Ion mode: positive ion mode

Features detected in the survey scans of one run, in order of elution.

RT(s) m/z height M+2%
901 518.482 2.0e1 -
901 338.341 1.9e1 -
901 646.634 1.8e1 -
901 270.603 1.6e1 -
901 674.655 1.3e1 -
901 965.572 1.0e1 -
902 536.529 3.7e1 -
902 114.020 2.3e1 -
902 660.654 2.1e1 -
902 167.993 1.2e1 -
902 636.641 1.6e1 -
902 666.708 1.2e1 -
902 224.991 1.2e1 -
902 485.296 1.1e1 -
903 520.489 3.1e1 -
903 109.520 1.2e1 -
903 637.305 1.0e1 -
903 687.139 1.2e1 -
903 137.964 9.1e0 -
904 602.582 2.4e1 -
904 494.476 2.3e1 -
904 492.465 2.3e1 -
904 156.996 1.8e1 -
904 113.518 1.8e1 -
904 676.672 1.4e1 -
904 511.519 1.3e1 -
904 452.418 1.2e1 -
904 158.980 1.1e1 -
904 639.135 3.0e1 -
905 498.511 2.1e1 -
905 632.617 1.9e1 -
905 664.677 1.7e1 -
905 165.993 4.7e1 -
905 241.887 2.3e1 -
905 449.259 1.3e1 -
905 611.635 1.2e1 -
906 494.486 2.1e1 -
906 146.982 2.0e1 -
906 647.636 1.5e1 -
906 125.971 1.5e1 -
906 484.482 1.4e1 -
906 102.508 1.2e1 -
906 112.091 1.0e1 -
906 580.583 2.6e1 -
906 591.576 1.2e1 -
906 247.882 1.2e1 -
907 144.986 5.0e1 -
907 532.489 2.5e1 -
907 588.551 2.1e1 -
907 560.525 1.9e1 -
907 101.509 5.6e1 -
907 117.966 3.1e1 -
907 512.535 2.4e1 -
907 286.918 2.2e1 -
907 313.909 2.1e1 -
907 630.600 1.8e1 -
907 605.589 1.2e1 -
908 245.886 4.9e1 -
908 145.960 4.9e1 -
908 634.625 2.1e1 -
908 598.492 1.7e1 -
908 225.000 1.1e1 -
908 540.552 2.6e1 -
908 636.654 2.2e1 -
909 142.991 3.7e1 -
910 536.526 3.5e1 -
910 113.522 2.0e1 -
910 302.903 1.1e1 -
910 145.957 3.5e1 -
910 524.529 3.1e1 -
910 562.552 2.8e1 -
910 156.994 2.4e1 -
910 113.969 2.1e1 -
910 102.129 1.8e1 -
910 544.519 1.5e1 -
910 542.572 1.4e1 -
910 102.094 1.1e1 -
911 634.633 3.4e1 -
911 256.918 3.0e1 -
911 453.789 3.0e1 -
911 546.510 2.2e1 -
911 521.484 1.9e1 -
911 586.529 1.2e1 -
911 186.986 5.0e1 -
911 101.012 3.9e1 -
911 449.262 3.3e1 -
911 579.568 1.3e1 -
912 245.890 4.5e1 -
912 550.534 3.3e1 -
912 117.962 2.5e1 -
912 639.148 2.1e1 -
912 270.100 1.4e1 -
912 572.515 1.4e1 -
912 110.020 3.5e1 -
912 582.228 2.8e1 -
912 582.599 2.7e1 -
912 532.496 2.5e1 -
912 588.557 2.4e1 -
912 660.652 2.0e1 -
912 466.439 1.8e1 -
912 593.593 1.6e1 -
913 102.510 1.5e1 -
913 519.486 1.1e1 -
913 223.995 6.2e1 -
913 302.986 4.4e1 -
913 142.995 3.9e1 -
913 284.921 3.3e1 -
913 606.614 3.2e1 -
913 114.020 2.9e1 -
913 562.536 2.7e1 -
913 574.549 2.6e1 -
913 526.542 2.4e1 -
913 590.568 2.3e1 -
913 544.211 1.7e1 -
913 513.529 1.0e1 -
914 186.982 4.9e1 -
914 284.917 4.2e1 -
914 534.510 3.3e1 -
914 576.554 3.1e1 -
914 470.487 1.6e1 -
914 137.969 1.3e1 -
914 109.520 1.2e1 -
914 146.985 2.4e1 -
914 468.284 1.5e1 -
914 553.563 1.4e1 -
915 145.964 4.2e1 -
915 165.996 3.4e1 -
915 564.559 3.3e1 -
915 512.525 2.9e1 -
915 113.966 2.0e1 -
915 185.994 1.6e1 -
915 686.673 1.1e1 -
915 618.610 2.7e1 -
915 494.832 2.0e1 -
915 603.580 1.7e1 -
915 101.969 1.4e1 -
916 138.981 3.5e1 -
916 648.651 2.8e1 -
916 572.520 1.9e1 -
916 633.620 1.8e1 -
916 1025.492 9.1e0 -
916 449.270 5.3e1 -
916 145.959 4.8e1 -
916 245.886 4.6e1 -
916 548.524 4.2e1 -
916 510.509 3.7e1 -
916 581.218 1.5e1 -
916 454.456 1.1e1 -
917 100.959 2.6e1 -
917 183.976 1.6e1 -
917 182.194 1.3e1 -
917 507.482 1.3e1 -
917 115.968 5.5e1 -
917 608.615 3.8e1 -
917 590.580 3.5e1 -
917 969.564 2.6e1 -
917 468.295 2.3e1 -
917 687.127 2.1e1 -
917 684.157 1.7e1 -
917 673.663 1.7e1 -
917 661.634 1.1e1 -
917 427.317 1.0e1 -
918 610.628 3.2e1 -
918 581.225 2.2e1 -
918 630.603 1.9e1 -
918 509.273 1.7e1 -
918 621.611 1.7e1 -
918 560.141 3.8e1 -
918 570.197 3.7e1 -
918 562.543 3.7e1 -
918 674.660 2.4e1 -
918 103.960 2.1e1 -
918 651.672 1.5e1 -
919 372.108 5.0e1 -
919 554.573 3.3e1 -
919 568.583 2.7e1 -
919 660.636 2.3e1 -
919 519.150 2.1e1 -
919 523.268 1.6e1 -
919 113.516 1.3e1 -
919 580.221 4.8e1 -
919 650.667 2.2e1 -
919 676.689 1.8e1 -
919 561.535 1.7e1 -
919 643.141 1.5e1 -
919 970.589 1.3e1 -
920 539.210 4.2e1 -
920 991.565 2.9e1 -
920 592.596 2.7e1 -
920 520.486 2.5e1 -
920 636.653 2.2e1 -
920 547.521 1.4e1 -
920 112.092 1.1e1 -
920 533.496 1.0e1 -
920 138.983 3.5e1 -
920 338.350 3.0e1 -
920 624.646 2.7e1 -
920 110.022 2.3e1 -
920 523.513 1.7e1 -
920 591.580 1.7e1 -
